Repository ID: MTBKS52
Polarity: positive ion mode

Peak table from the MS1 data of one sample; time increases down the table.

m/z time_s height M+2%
752.735 1016 3.8e1 -
631.586 1016 9.0e1 -
505.449 1016 3.1e1 -
772.761 1016 2.6e1 -
613.546 1017 5.3e1 -
149.933 1017 2.3e1 -
563.533 1017 7.7e1 -
512.527 1017 7.0e1 -
715.688 1017 5.3e1 -
728.715 1017 5.1e1 -
743.702 1017 3.7e1 -
468.462 1017 3.1e1 -
500.533 1017 2.9e1 -
686.670 1018 7.1e1 -
708.719 1018 5.7e1 -
665.669 1019 7.9e1 -
544.498 1019 3.8e1 -
585.511 1019 3.4e1 -
697.663 1020 9.8e1 -
640.604 1020 7.5e1 -
634.873 1020 5.1e1 -
523.506 1020 5.8e1 -
485.376 1020 2.2e1 -
567.559 1021 9.3e1 -
510.502 1021 1.0e2 -
362.938 1021 7.8e1 -
732.730 1021 7.0e1 -
494.484 1021 5.5e1 -
581.600 1022 9.0e1 -
129.989 1022 4.1e1 -
541.570 1022 4.0e1 -
470.470 1022 3.7e1 -
102.085 1022 2.5e1 -
115.089 1022 1.0e2 -
558.501 1022 7.2e1 -
699.647 1022 6.8e1 -
643.593 1023 9.3e1 -
512.518 1023 8.6e1 -
730.711 1023 6.8e1 -
613.557 1023 5.4e1 -
707.739 1023 4.5e1 -
483.468 1023 4.2e1 -
673.651 1023 9.2e1 -
496.492 1023 9.1e1 -
655.614 1023 8.5e1 -
464.422 1023 3.3e1 -
491.434 1023 2.7e1 -
589.548 1024 9.9e1 -
705.708 1024 9.6e1 -
700.683 1024 9.5e1 -
535.505 1024 7.4e1 -
559.504 1024 6.4e1 -
756.723 1024 5.8e1 -
786.805 1024 3.1e1 -
149.936 1024 2.9e1 -
1042.804 1024 2.1e1 -
368.396 1024 9.1e1 -
362.933 1024 9.1e1 -
406.341 1024 6.6e1 -
146.986 1024 4.7e1 -
401.948 1024 3.9e1 -
391.275 1024 2.7e1 -
510.510 1025 1.0e2 -
549.524 1025 9.9e1 -
508.492 1025 8.4e1 -
634.893 1025 6.7e1 -
715.675 1025 6.7e1 -
470.477 1025 3.7e1 -
639.525 1025 3.2e1 -
103.958 1025 2.7e1 -
720.736 1025 8.0e1 -
573.516 1025 7.4e1 -
494.478 1025 7.3e1 -
612.536 1025 5.8e1 -
518.477 1025 5.7e1 -
136.027 1025 2.1e1 -
561.523 1026 9.5e1 -
492.461 1026 6.1e1 -
393.294 1026 4.0e1 -
643.600 1026 9.4e1 -
539.542 1026 8.5e1 -
697.656 1026 7.9e1 -
789.814 1026 1.9e1 -
687.664 1027 9.5e1 -
712.682 1027 8.0e1 -
599.523 1027 7.5e1 -
506.472 1027 7.3e1 -
355.287 1027 3.0e1 -
481.472 1027 2.5e1 -
197.983 1027 2.2e1 -
775.812 1027 2.1e1 -
463.413 1027 2.0e1 -
721.560 1027 6.9e1 -
504.464 1027 5.2e1 -
466.430 1027 3.8e1 -
796.754 1027 2.3e1 -
605.907 1028 4.7e1 -
491.449 1028 3.2e1 -
584.573 1028 9.6e1 -
707.498 1028 3.5e1 -
774.582 1028 2.7e1 -
728.712 1029 7.4e1 -
587.541 1029 7.2e1 -
751.743 1029 3.2e1 -
779.731 1029 2.4e1 -
778.524 1029 2.9e1 -
746.530 1029 2.7e1 -
673.637 1030 9.5e1 -
657.606 1030 9.0e1 -
452.425 1030 3.6e1 -
341.261 1030 2.0e1 -
521.489 1030 6.6e1 -
766.742 1030 6.5e1 -
523.504 1030 6.2e1 -
472.493 1030 2.2e1 -
671.634 1031 1.0e2 -
487.373 1031 7.4e1 -
701.658 1031 6.7e1 -
731.708 1031 5.8e1 -
585.508 1031 5.1e1 -
516.446 1031 3.2e1 -
555.572 1031 7.3e1 -
541.562 1031 5.9e1 -
509.482 1031 5.7e1 -
489.431 1031 2.9e1 -
670.640 1032 9.7e1 -
496.484 1032 8.9e1 -
498.917 1032 8.9e1 -
726.691 1032 6.0e1 -
745.709 1032 4.7e1 -
945.855 1032 2.8e1 -
464.417 1032 2.7e1 -
399.320 1033 9.7e1 -
702.883 1033 8.8e1 -
469.931 1033 5.3e1 -
129.992 1033 5.2e1 -
480.449 1033 4.7e1 -
906.832 1033 4.3e1 -
441.302 1033 4.2e1 -
543.553 1033 3.9e1 -
589.558 1033 1.0e2 -
520.495 1033 9.8e1 -
734.769 1033 9.8e1 -
686.665 1033 8.9e1 -
587.529 1033 7.9e1 -
553.552 1034 9.9e1 -
730.714 1034 8.7e1 -
634.879 1034 7.9e1 -
523.495 1034 7.4e1 -
500.522 1034 4.4e1 -
768.782 1034 3.5e1 -
600.552 1034 1.0e2 -
643.598 1034 9.3e1 -
535.501 1034 7.5e1 -
525.523 1034 7.4e1 -
506.472 1034 6.9e1 -
758.733 1034 6.2e1 -
504.453 1034 4.7e1 -
136.029 1034 2.2e1 -
687.657 1035 8.3e1 -
521.490 1035 7.0e1 -
406.341 1035 6.2e1 -
444.344 1035 3.6e1 -
490.440 1035 3.2e1 -
512.520 1035 1.0e2 -
708.711 1035 8.1e1 -
529.436 1035 3.6e1 -
784.745 1035 3.3e1 -
400.330 1035 2.9e1 -
615.573 1036 8.9e1 -
547.506 1036 7.9e1 -
146.984 1036 3.3e1 -
790.800 1036 2.9e1 -
563.529 1036 9.6e1 -
716.700 1036 9.2e1 -
691.691 1036 8.9e1 -
542.544 1036 7.6e1 -
518.473 1036 5.4e1 -
747.784 1036 3.7e1 -
549.524 1037 1.0e2 -
539.544 1037 8.5e1 -
493.460 1037 4.2e1 -
721.611 1037 4.6e1 -
796.765 1037 3.1e1 -
839.815 1037 1.8e1 -
680.696 1038 1.0e2 -
938.812 1038 3.8e1 -
103.956 1038 2.7e1 -
136.028 1038 2.2e1 -
586.534 1038 1.0e2 -
689.686 1038 9.4e1 -
655.625 1038 8.9e1 -
683.619 1038 6.7e1 -
717.691 1038 6.4e1 -
742.730 1038 6.1e1 -
802.762 1038 4.4e1 -
393.302 1038 3.6e1 -
741.890 1038 3.5e1 -
491.448 1038 2.9e1 -
671.620 1039 8.8e1 -
539.528 1039 8.1e1 -
599.549 1039 7.8e1 -
519.447 1039 4.3e1 -
551.547 1039 1.0e2 -
508.491 1039 1.0e2 -
572.518 1039 7.2e1 -
719.714 1039 7.1e1 -
782.749 1039 3.2e1 -
472.498 1039 2.6e1 -
684.642 1040 8.1e1 -
494.478 1040 7.2e1 -
537.523 1040 8.5e1 -
585.513 1040 6.3e1 -
634.899 1041 9.2e1 -
699.666 1041 8.5e1 -
549.512 1041 7.8e1 -
697.650 1041 7.3e1 -
739.710 1041 4.7e1 -
938.774 1041 3.0e1 -
513.411 1041 1.8e1 -
406.353 1041 5.2e1 -
478.440 1042 3.6e1 -
611.623 1042 9.1e1 -
706.723 1042 8.9e1 -
144.991 1042 7.7e1 -
559.501 1042 5.4e1 -
682.655 1043 8.8e1 -
701.677 1043 8.4e1 -
714.697 1043 8.3e1 -
763.548 1043 5.7e1 -
518.445 1043 4.5e1 -
355.288 1043 4.1e1 -
468.460 1043 3.5e1 -
586.540 1043 8.3e1 -
469.931 1043 6.2e1 -
729.713 1043 5.0e1 -
571.581 1043 3.4e1 -
668.650 1044 9.6e1 -
671.618 1044 9.2e1 -
641.592 1044 8.0e1 -
530.467 1044 4.2e1 -
655.600 1044 8.3e1 -
478.449 1044 4.8e1 -
584.493 1044 4.5e1 -
687.661 1045 9.9e1 -
569.580 1045 8.0e1 -
527.554 1045 5.0e1 -
480.463 1045 4.8e1 -
673.906 1045 4.2e1 -
515.432 1045 2.8e1 -
494.469 1045 6.8e1 -
544.499 1045 5.6e1 -
557.488 1045 5.1e1 -
870.806 1045 4.1e1 -
452.434 1045 3.6e1 -
691.691 1046 9.9e1 -
546.504 1046 9.5e1 -
583.586 1046 9.4e1 -
708.730 1046 8.7e1 -
838.851 1046 7.3e1 -
115.089 1047 1.0e2 -
521.482 1047 6.1e1 -
487.373 1047 4.3e1 -
563.539 1047 1.0e2 -
698.658 1047 9.4e1 -
703.680 1047 9.4e1 -
759.714 1047 4.4e1 -
629.577 1048 8.8e1 -
720.726 1048 7.7e1 -
611.494 1048 2.9e1 -
575.536 1048 9.5e1 -
716.701 1048 8.7e1 -
510.512 1049 1.0e2 -
504.458 1049 5.3e1 -
519.475 1049 4.4e1 -
491.444 1049 4.2e1 -
773.797 1049 3.7e1 -
639.645 1049 7.6e1 -
496.478 1049 6.4e1 -
762.763 1049 5.6e1 -
605.914 1049 5.4e1 -
748.704 1049 5.4e1 -
129.990 1049 4.5e1 -
691.674 1050 9.7e1 -
494.474 1050 6.7e1 -
663.484 1050 4.2e1 -
529.433 1050 3.7e1 -
438.406 1050 3.3e1 -
696.662 1050 7.7e1 -
493.453 1050 3.4e1 -
643.598 1051 1.0e2 -
634.891 1051 8.8e1 -
746.748 1051 6.1e1 -
744.768 1051 5.8e1 -
136.026 1051 2.5e1 -
520.490 1051 9.0e1 -
671.634 1051 9.0e1 -
539.541 1051 8.8e1 -
115.087 1052 8.9e1 -
600.561 1052 8.6e1 -
496.498 1052 7.7e1 -
699.665 1052 7.3e1 -
510.503 1052 9.9e1 -
716.713 1052 9.9e1 -
555.560 1052 7.5e1 -
525.517 1052 6.7e1 -
469.927 1052 6.0e1 -
514.514 1052 4.0e1 -
938.803 1052 3.0e1 -
535.506 1053 7.8e1 -
683.635 1053 7.8e1 -
480.449 1053 5.1e1 -
466.451 1053 3.3e1 -
454.428 1053 2.1e1 -
545.477 1053 5.5e1 -
766.737 1053 4.6e1 -
338.345 1053 4.3e1 -
788.736 1053 3.1e1 -
782.714 1054 3.1e1 -
642.600 1054 9.9e1 -
586.545 1054 8.7e1 -
115.090 1054 8.2e1 -
573.522 1054 7.9e1 -
713.662 1054 5.7e1 -
663.480 1054 3.9e1 -
503.429 1054 3.1e1 -
657.612 1055 9.8e1 -
575.516 1055 9.3e1 -
671.617 1055 7.7e1 -
802.798 1055 7.6e1 -
506.467 1055 6.7e1 -
484.488 1055 5.0e1 -
675.660 1055 1.0e2 -
716.700 1055 8.1e1 -
521.483 1055 5.7e1 -
517.445 1055 3.7e1 -
665.687 1056 9.7e1 -
760.779 1056 5.5e1 -
129.993 1056 4.9e1 -
511.513 1056 4.8e1 -
102.131 1056 3.1e1 -
469.935 1057 7.2e1 -
146.983 1057 7.1e1 -
938.784 1057 6.0e1 -
603.574 1058 9.3e1 -
673.903 1058 5.9e1 -
755.696 1058 2.2e1 -
605.913 1059 6.5e1 -
1142.755 1059 5.6e1 -
1210.739 1059 4.5e1 -
1278.700 1059 3.7e1 -
628.595 1060 9.0e1 -
1314.745 1060 7.7e1 -
469.928 1060 7.0e1 -
146.986 1060 6.4e1 -
828.762 1060 3.5e1 -
1489.703 1060 2.6e1 -
567.547 1060 8.5e1 -
570.588 1060 6.1e1 -
401.943 1060 5.3e1 -
242.936 1060 3.8e1 -
505.440 1060 3.1e1 -
508.499 1061 6.5e1 -
1006.780 1061 5.1e1 -
776.752 1061 4.2e1 -
518.463 1061 4.1e1 -
1216.758 1061 3.1e1 -
522.500 1061 8.8e1 -
611.633 1061 7.6e1 -
1013.863 1061 5.2e1 -
482.478 1061 4.4e1 -
700.667 1062 9.6e1 -
553.549 1062 9.3e1 -
587.530 1062 9.0e1 -
597.603 1062 7.0e1 -
560.522 1062 9.9e1 -
586.548 1062 7.8e1 -
809.862 1062 6.4e1 -
877.858 1062 6.2e1 -
1013.834 1062 4.4e1 -
1081.840 1062 3.5e1 -
577.549 1063 9.8e1 -
549.518 1063 9.1e1 -
760.789 1063 6.7e1 -
484.483 1063 5.4e1 -
671.631 1063 9.4e1 -
526.535 1063 9.4e1 -
520.492 1063 6.8e1 -
601.553 1064 8.9e1 -
655.597 1064 8.0e1 -
683.625 1064 6.7e1 -
544.500 1064 5.6e1 -
539.532 1064 8.3e1 -
625.571 1064 6.5e1 -
741.885 1064 6.4e1 -
507.472 1064 4.9e1 -
483.467 1064 3.1e1 -
537.516 1065 7.7e1 -
115.087 1065 7.1e1 -
711.656 1065 6.5e1 -
